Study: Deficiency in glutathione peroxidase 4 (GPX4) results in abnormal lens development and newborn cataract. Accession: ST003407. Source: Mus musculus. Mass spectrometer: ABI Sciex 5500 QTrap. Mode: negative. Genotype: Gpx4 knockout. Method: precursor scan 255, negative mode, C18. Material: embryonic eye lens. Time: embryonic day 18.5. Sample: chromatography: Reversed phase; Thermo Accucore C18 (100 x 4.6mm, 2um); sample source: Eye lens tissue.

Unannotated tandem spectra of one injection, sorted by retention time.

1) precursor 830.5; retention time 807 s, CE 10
281.3 100
307.2 33
307.7 2
309.2 3
309.4 5
435.0 12
506.2 49
508.2 4
770.4 98

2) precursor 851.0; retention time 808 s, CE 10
327.2 100
342.9 17
422.8 12
459.0 21
460.9 10
474.9 7
480.2 19
506.4 26
516.9 10
606.9 19
620.8 10
744.3 10
745.4 33

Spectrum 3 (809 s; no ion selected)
690.6 3
701.4 10
718.7 44
744.8 20
750.3 2
769.3 3
778.9 100
805.0 54

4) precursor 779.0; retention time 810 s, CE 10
255.2 100
255.8 2
256.3 22
334.2 3
406.2 2
438.0 2
463.2 3
480.2 37
481.2 8
481.3 5
508.2 4
718.4 42
719.4 62
778.8 11

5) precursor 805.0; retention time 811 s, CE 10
255.2 86
256.3 10
281.2 100
281.6 3
282.2 7
462.3 15
480.2 11
481.2 14
488.3 10
506.3 37
506.6 2
507.3 7
744.4 64
745.3 5
745.5 19

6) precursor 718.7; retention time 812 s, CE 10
255.2 100
255.6 12
301.0 7
321.1 2
394.9 5
437.0 5
446.9 9
452.9 3
479.0 7
480.2 45
480.9 5
485.0 5
486.9 4
490.9 4
502.9 5
511.0 7
534.8 5
550.9 8
574.9 3
599.0 6
638.9 11
658.9 4
698.8 4
718.4 33
719.0 4

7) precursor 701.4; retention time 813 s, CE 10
255.2 19
255.4 5
256.3 12
281.2 63
282.3 43
334.9 13
389.0 19
392.9 4
413.0 4
418.1 4
419.2 21
436.2 100
437.2 65
444.1 13
444.2 4
462.2 17
463.2 19
476.8 9
494.9 15
514.9 9
516.9 5
536.9 4
540.8 5
591.9 7
601.0 6
620.9 7
661.0 7
701.4 46

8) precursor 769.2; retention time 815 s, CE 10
255.2 43
353.0 33
357.0 20
390.9 22
420.9 21
479.0 31
481.3 33
484.9 26
544.9 23
564.9 26
568.9 55
581.0 25
584.9 26
588.9 33
596.9 23
604.9 38
608.9 26
621.0 25
628.9 21
642.9 25
648.9 31
668.9 32
688.9 34
701.4 22
719.4 73
748.9 22
768.9 99
769.5 100

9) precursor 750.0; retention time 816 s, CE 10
255.2 34
303.2 100
305.2 25
331.3 86
375.2 24
390.0 13
418.2 30
436.2 36
437.9 17
438.9 15
446.9 20
464.2 64
477.9 28
485.9 17
497.9 27
524.0 17
548.9 22
549.9 15
566.0 15
601.9 14
629.8 20
650.0 13
689.4 13
690.0 43
690.4 45
703.6 96
730.0 14
749.9 50

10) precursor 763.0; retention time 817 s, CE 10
255.2 23
311.0 30
325.0 23
343.0 16
357.0 25
375.2 17
389.2 28
406.2 23
412.9 37
427.0 17
431.0 17
449.0 28
450.9 22
466.1 27
475.0 27
523.0 17
538.9 28
558.9 46
563.0 17
570.9 17
579.0 42
662.9 30
682.9 25
703.5 23
717.6 32
722.8 26
742.9 55
762.8 100

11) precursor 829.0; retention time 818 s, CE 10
305.3 21
333.0 17
378.9 5
431.0 9
434.9 5
439.0 6
446.9 8
452.9 6
481.0 5
500.1 5
509.0 7
515.1 5
519.0 5
533.0 5
548.9 5
556.9 4
560.9 5
565.0 5
608.9 8
622.9 6
624.9 8
628.9 8
636.9 7
648.9 8
748.9 6
769.5 100
788.8 5
828.8 14

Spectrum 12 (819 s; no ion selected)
690.0 3
702.0 4
718.8 46
744.8 16
778.9 100
805.0 56

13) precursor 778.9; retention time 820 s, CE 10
255.2 100
255.9 7
256.3 5
480.3 25
481.2 4
718.4 49
718.9 3
719.4 4
778.8 4

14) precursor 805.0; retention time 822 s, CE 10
255.2 100
256.2 19
256.9 8
281.2 66
281.5 12
282.2 17
421.0 3
428.9 3
454.9 4
456.9 9
462.2 4
480.2 50
494.0 3
506.3 40
520.9 5
685.0 10
744.4 84
745.4 74

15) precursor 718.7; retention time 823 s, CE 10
255.2 100
282.3 2
397.0 3
435.0 8
450.9 2
453.0 3
474.9 4
480.2 16
502.9 2
514.9 2
515.1 3
534.9 7
578.9 5
618.9 3
659.0 2
718.3 14
718.7 2
718.9 3

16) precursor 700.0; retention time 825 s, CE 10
255.2 7
281.2 55
401.2 13
410.0 16
418.2 35
436.2 100
437.0 7
444.2 7
449.8 4
455.9 7
469.9 13
475.9 7
495.9 5
500.0 11
551.9 5
643.1 4
660.0 28
680.0 9
699.9 25

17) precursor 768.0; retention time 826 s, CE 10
255.2 55
303.2 32
305.2 100
307.2 14
309.4 13
344.9 11
385.9 11
393.0 11
433.9 12
436.2 13
455.9 11
462.2 57
464.8 12
480.2 44
503.9 20
515.9 11
520.0 11
523.9 51
543.9 36
551.9 11
587.8 11
644.0 17
647.9 17
667.9 38
687.9 21
707.9 17
718.4 55
767.9 57

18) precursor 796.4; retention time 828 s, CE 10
255.3 8
256.2 3
281.2 17
282.2 7
303.2 4
305.3 25
307.3 6
319.0 7
332.2 4
333.2 16
366.3 4
373.4 3
480.2 6
482.2 4
499.0 4
502.9 4
514.9 3
544.0 6
569.0 3
620.9 3
631.0 5
672.9 4
707.5 5
728.5 4
744.4 16
746.4 11
776.9 3
796.5 100

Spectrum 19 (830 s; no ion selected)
314.9 3
701.1 8
718.7 40
744.9 14
768.3 2
778.9 100
791.0 3
805.0 64
833.1 3

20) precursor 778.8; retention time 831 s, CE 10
255.3 100
331.3 7
333.2 3
391.2 4
462.2 4
480.2 45
718.4 62
719.4 5
758.9 3

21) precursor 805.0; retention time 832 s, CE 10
253.2 8
255.2 100
256.3 19
281.2 75
281.5 4
282.4 13
389.0 3
472.0 10
472.9 5
480.2 16
481.2 11
506.3 42
507.2 3
511.0 9
520.9 3
744.5 42
745.4 82

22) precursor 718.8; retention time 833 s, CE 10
255.2 100
283.2 2
359.0 3
406.1 5
410.9 2
412.9 3
432.9 3
459.0 7
462.4 6
480.2 18
514.9 2
530.9 6
538.8 3
559.0 4
639.0 5
718.4 12
718.9 4

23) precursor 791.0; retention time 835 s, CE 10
255.2 48
354.9 7
403.2 39
434.9 9
455.9 7
474.3 20
474.9 14
475.3 7
478.9 7
491.0 10
492.3 100
493.3 48
517.0 13
526.9 12
546.9 11
570.9 9
585.0 10
607.0 18
626.9 13
670.8 11
687.0 12
710.8 9
730.5 41
731.1 12
731.4 37
750.8 10
770.9 12
790.8 35

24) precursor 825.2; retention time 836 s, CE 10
255.3 13
256.2 22
299.0 24
305.1 10
405.0 12
425.0 15
438.9 21
474.9 28
496.9 10
514.0 11
541.0 23
554.9 11
561.0 25
580.9 19
598.9 16
600.9 23
616.9 10
640.9 28
645.0 12
664.9 16
684.9 37
704.9 11
719.4 100
724.8 23
744.9 22
785.0 12
805.0 10
824.8 43

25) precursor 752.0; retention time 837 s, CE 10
307.3 43
331.2 48
333.3 45
334.1 27
346.1 30
373.0 29
436.2 46
446.9 31
448.0 41
454.2 27
464.2 38
466.2 61
467.9 50
483.1 36
488.0 30
517.9 30
521.9 33
565.9 30
567.9 52
585.8 26
588.1 30
628.0 39
671.9 35
691.9 63
711.9 41
713.8 39
731.9 82
751.9 100

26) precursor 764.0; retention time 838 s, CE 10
255.2 30
306.8 44
319.1 24
384.0 25
386.0 28
389.3 31
413.9 24
432.0 22
465.3 40
466.3 89
479.9 50
495.9 38
509.9 22
539.9 53
559.8 25
561.5 21
599.9 27
603.9 40
620.1 36
639.9 30
683.9 23
703.8 47
704.4 100
717.5 33
723.9 69
744.0 36
763.9 95
764.4 36

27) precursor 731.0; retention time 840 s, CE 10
255.3 33
364.9 13
397.0 24
403.0 22
440.9 14
451.0 14
459.0 23
465.0 17
467.0 20
476.9 21
480.9 18
484.9 27
487.0 15
492.3 20
494.9 15
506.9 17
526.9 36
530.9 15
546.9 17
567.0 23
582.9 17
604.9 17
650.9 24
670.9 28
690.9 39
710.8 36
712.8 14
730.9 100

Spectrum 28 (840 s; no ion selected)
701.4 6
718.5 31
731.0 4
745.4 21
763.5 4
769.5 5
778.9 100
791.0 10
805.0 52

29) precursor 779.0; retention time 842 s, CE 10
255.3 100
256.3 20
256.7 3
331.2 3
462.2 3
480.3 44
481.2 18
551.0 2
554.8 3
572.9 2
574.8 3
590.9 2
639.0 3
712.9 5
715.0 4
718.4 32
718.8 2
719.4 72
738.9 5
758.9 2

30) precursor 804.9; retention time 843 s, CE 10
255.3 64
281.2 81
281.4 6
462.2 3
480.3 41
488.4 7
506.3 24
507.0 5
578.9 7
744.5 100
745.5 16

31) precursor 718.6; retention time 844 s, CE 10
255.2 100
283.2 17
478.9 11
480.2 11
480.4 5
590.9 14
638.8 2
718.3 14
718.5 3

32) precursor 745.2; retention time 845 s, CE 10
255.2 36
256.3 73
281.2 83
282.2 100
283.3 20
323.0 16
339.0 27
357.0 19
420.9 17
441.1 19
463.0 32
480.2 20
481.2 46
491.0 16
497.0 19
500.9 41
507.2 14
509.0 19
514.9 17
520.9 32
536.1 15
595.0 14
619.2 16
624.9 46
664.8 23
704.9 21
744.9 28
745.5 55

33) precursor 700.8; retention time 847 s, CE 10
255.3 29
281.2 100
305.1 10
330.9 11
333.0 10
339.0 9
353.1 9
375.2 11
383.0 13
391.2 10
417.1 15
418.2 20
421.0 9
429.0 11
436.2 80
454.9 15
462.2 28
462.9 10
473.0 14
476.9 18
486.9 12
490.9 10
540.8 9
581.0 11
596.9 10
640.9 18
700.4 31
700.9 30

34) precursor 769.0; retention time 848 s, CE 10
255.3 38
305.2 34
415.0 50
417.0 34
443.0 31
454.9 39
459.0 34
460.9 32
485.0 57
488.9 28
504.9 29
522.9 36
540.9 50
542.9 32
564.9 49
584.9 35
589.0 46
604.9 69
623.0 44
640.9 42
664.9 35
668.9 32
682.9 30
688.9 63
708.9 84
728.9 43
748.9 43
768.9 100

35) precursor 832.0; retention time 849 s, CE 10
255.2 7
281.2 46
283.3 14
283.6 2
307.2 3
308.3 4
309.3 79
309.8 4
311.3 5
419.3 4
506.2 3
508.3 23
508.9 3
534.3 4
771.5 22
771.7 13
772.4 100
773.1 3

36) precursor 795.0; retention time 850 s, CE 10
255.4 23
331.3 13
388.9 8
390.9 8
410.9 8
414.9 10
424.9 12
451.0 10
452.9 6
454.9 6
465.2 19
480.3 4
500.8 5
505.0 12
506.9 5
516.9 6
527.1 35
531.0 34
546.9 4
550.9 5
575.1 12
610.8 36
634.9 17
694.9 8
745.5 13
754.9 10
774.9 100
794.9 25

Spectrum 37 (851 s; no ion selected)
323.0 5
364.2 5
384.8 4
406.8 5
701.0 8
718.6 42
731.0 7
745.8 18
762.8 9
771.1 4
778.9 86
791.1 22
805.9 100
833.1 5

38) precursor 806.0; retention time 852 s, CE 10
224.0 3
255.2 59
256.2 10
281.2 33
282.2 3
282.4 5
283.2 9
283.4 8
313.3 4
383.9 9
480.3 6
481.3 31
490.1 9
507.4 14
508.3 31
517.0 4
661.9 4
745.4 62
745.9 3
746.4 100
805.9 26
806.3 9

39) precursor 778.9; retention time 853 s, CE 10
227.1 4
255.2 100
283.3 2
331.2 4
419.1 2
439.1 4
462.2 2
471.0 3
480.2 20
480.5 4
481.3 2
510.9 2
569.0 2
595.0 7
718.4 60
719.4 17
720.8 2
779.1 5

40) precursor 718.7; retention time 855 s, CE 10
255.2 100
256.2 7
281.2 2
301.1 5
315.0 2
337.0 3
356.9 6
416.9 3
446.9 4
449.1 4
459.0 2
480.3 10
491.0 5
494.9 7
512.9 5
530.9 2
535.0 7
551.1 3
554.9 7
558.9 4
598.8 4
638.8 3
659.0 4
678.8 4
699.0 5
718.6 10
718.8 3

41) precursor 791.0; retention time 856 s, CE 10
255.2 42
256.3 9
321.1 8
373.0 4
389.0 6
393.0 4
403.2 10
410.9 4
421.0 5
457.1 6
466.3 10
474.3 29
492.3 100
492.8 4
493.3 24
506.9 10
522.0 5
527.0 7
547.0 12
567.0 13
600.9 6
610.9 6
626.8 8
730.4 24
730.8 7
731.4 64
771.0 8
790.9 17

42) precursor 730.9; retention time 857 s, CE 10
255.2 47
309.1 10
337.0 10
349.0 23
379.0 11
403.2 21
415.0 16
422.9 22
440.9 10
443.0 13
467.0 19
474.2 19
482.9 16
487.0 16
492.3 100
503.0 20
522.0 15
529.9 12
544.9 12
546.9 11
586.9 10
591.0 9
610.8 16
630.9 21
670.8 19
690.8 15
710.9 21
730.9 50

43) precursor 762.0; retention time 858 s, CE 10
255.2 35
331.0 18
387.2 18
399.9 13
405.2 35
460.0 11
462.0 12
464.2 61
466.3 16
470.1 11
471.9 16
484.0 11
492.2 36
537.9 16
574.0 12
617.9 11
622.0 12
641.9 19
661.9 17
681.8 15
701.9 25
702.4 53
715.5 100
716.5 37
722.0 22
741.9 13
761.9 54
762.3 21

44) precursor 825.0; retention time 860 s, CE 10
301.0 29
305.0 24
372.9 23
383.0 33
392.9 33
415.0 32
435.0 26
455.0 26
468.9 27
496.9 33
504.8 27
519.0 31
530.9 33
546.9 27
574.9 24
577.0 27
580.9 44
591.0 26
598.9 39
600.9 100
618.8 38
620.9 41
624.9 25
680.9 51
719.0 24
719.4 32
784.9 59
824.8 54

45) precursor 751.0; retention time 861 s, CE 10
365.0 15
379.0 18
410.9 15
413.0 15
420.9 16
458.9 31
464.2 16
477.0 28
479.0 21
485.0 18
499.0 15
506.9 16
526.9 47
542.9 25
547.0 16
564.9 21
566.9 28
586.9 24
591.0 16
606.9 22
623.0 16
630.9 39
650.8 28
670.9 18
690.9 46
710.9 35
731.0 33
750.9 100

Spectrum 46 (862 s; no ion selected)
340.1 3
359.0 7
701.2 2
704.2 3
718.1 23
731.1 11
745.5 32
750.7 2
765.2 9
778.8 100
790.7 17
796.1 4
806.2 89
832.6 6

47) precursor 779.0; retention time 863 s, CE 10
227.3 6
255.3 100
255.7 10
256.2 12
321.1 4
329.1 4
367.2 10
387.0 4
389.0 6
391.0 5
457.1 4
462.1 4
477.9 4
480.3 47
481.2 14
508.9 5
514.8 11
520.9 5
534.9 5
542.9 7
555.1 7
594.9 5
634.9 5
638.9 5
658.9 4
718.4 30
719.4 61
778.9 13

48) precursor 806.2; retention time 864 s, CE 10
255.3 46
256.4 3
256.5 3
283.2 25
462.2 2
480.4 4
486.0 5
490.3 5
508.3 49
746.4 100

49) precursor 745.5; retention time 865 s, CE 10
256.2 12
281.2 100
282.3 19
283.1 12
301.0 25
309.2 25
513.9 44
745.4 50

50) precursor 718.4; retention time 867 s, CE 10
255.2 100
255.7 6
373.0 3
416.9 4
464.9 4
480.2 17
494.9 5
514.9 3
538.9 5
575.0 6
657.9 4
678.8 2
700.4 3
718.4 19

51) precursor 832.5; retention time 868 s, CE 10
281.2 41
283.3 15
309.3 90
309.6 8
311.4 2
488.2 3
490.2 6
498.9 2
506.2 3
508.3 50
772.5 100
773.0 2
